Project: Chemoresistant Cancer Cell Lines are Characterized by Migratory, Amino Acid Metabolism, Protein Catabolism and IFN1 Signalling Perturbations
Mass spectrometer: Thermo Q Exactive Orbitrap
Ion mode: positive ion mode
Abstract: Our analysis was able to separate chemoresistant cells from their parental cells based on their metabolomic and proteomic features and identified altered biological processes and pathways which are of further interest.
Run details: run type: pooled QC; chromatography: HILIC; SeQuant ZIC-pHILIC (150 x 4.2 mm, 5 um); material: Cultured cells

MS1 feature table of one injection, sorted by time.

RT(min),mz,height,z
8.70,88.2781,1.1e6,-
8.70,114.0372,8.8e5,-
8.70,322.8672,8.3e5,-
8.71,160.0422,4.8e6,-
8.71,134.1177,4.6e6,-
8.71,597.2050,2.1e6,-
8.71,415.0383,1.8e6,-
8.71,478.9003,1.3e6,-
8.71,227.6771,1.2e6,-
8.71,610.2157,1.0e6,-
8.71,550.1965,9.7e5,-
8.71,324.8656,8.4e5,-
8.73,180.0767,1.2e6,-
8.73,482.8971,9.2e5,-
8.73,140.0705,7.9e5,-
8.74,335.1056,3.6e6,-
8.74,353.1873,1.3e6,-
8.76,564.2038,3.6e6,1
8.77,480.8994,1.6e6,-
8.77,729.2063,1.5e6,-
8.77,523.2221,1.3e6,-
8.77,456.1799,1.1e6,-
8.79,398.1738,1.3e6,-
8.79,409.1744,9.1e5,-
8.80,301.0355,3.9e6,-
8.80,130.9665,2.5e6,-
8.80,303.0336,2.0e6,-
8.80,391.9662,1.7e6,-
8.80,138.0662,1.4e6,-
8.80,212.0740,1.2e6,-
8.80,260.0089,1.2e6,-
8.80,417.0364,1.1e6,-
8.80,238.0740,1.0e6,-
8.80,353.0445,9.1e5,-
8.80,222.0794,7.9e5,-
8.83,376.1010,2.3e6,-
8.83,391.0725,1.9e6,-
8.83,221.0922,1.0e6,-
8.85,586.1861,1.6e6,-
8.88,370.1539,4.2e6,1
8.88,288.2533,1.5e6,-
8.89,229.1812,8.8e5,-
8.91,212.1161,1.0e6,-
8.92,146.9896,3.2e6,-
8.92,188.0555,3.0e6,-
8.92,166.0497,1.9e6,-
8.95,146.9925,1.9e6,-
8.95,227.0638,1.2e6,-
8.95,146.9961,1.0e6,-
8.97,298.1143,4.5e6,-
8.97,144.9635,3.5e6,-
8.97,146.9611,1.6e6,-
8.97,152.0568,1.5e6,-
8.97,147.0023,1.5e6,-
8.97,218.1028,1.4e6,-
8.97,175.1191,1.0e6,-
8.97,85.0283,8.6e5,-
8.98,145.0040,3.2e6,-
8.98,144.9573,9.3e5,-
9.00,128.0707,2.0e6,-
9.00,173.0806,9.1e5,-
9.02,121.9663,5.3e6,-
9.02,144.9666,2.3e6,-
9.02,215.0353,1.4e6,-
9.02,312.1055,1.4e6,-
9.02,146.9645,9.4e5,-
9.03,90.0551,2.9e6,-
9.03,237.0869,2.2e6,-
9.03,200.0919,1.9e6,-
9.03,145.0267,1.5e6,-
9.05,86.0601,3.0e6,-
9.05,162.9845,2.0e6,-
9.05,145.0295,1.6e6,-
9.05,761.5835,9.3e5,-
9.05,190.1076,8.2e5,-
9.06,146.9683,1.9e6,-
9.06,416.7790,8.6e5,-
9.06,265.8868,8.4e5,-
9.06,701.4917,8.0e5,-
9.08,210.8989,1.2e6,-
9.08,176.0706,1.1e6,-
9.08,147.0028,1.0e6,-
9.08,331.2540,9.7e5,-
9.08,212.0741,9.6e5,-
9.08,356.8178,9.2e5,-
9.08,186.1239,8.8e5,-
9.08,600.4051,8.5e5,-
9.08,462.8516,8.2e5,-
9.09,242.1578,9.1e5,-
9.11,242.8805,9.6e5,-
9.11,138.0549,9.0e5,-
9.12,144.9350,1.5e6,-
9.14,146.1177,3.2e6,-
9.14,104.0707,2.0e6,-
9.14,139.0424,1.4e6,-
9.14,314.8920,1.1e6,-
9.14,215.0485,9.3e5,-
9.15,330.1184,4.5e6,-
9.15,192.0867,3.3e6,-
9.15,355.9180,2.0e6,-
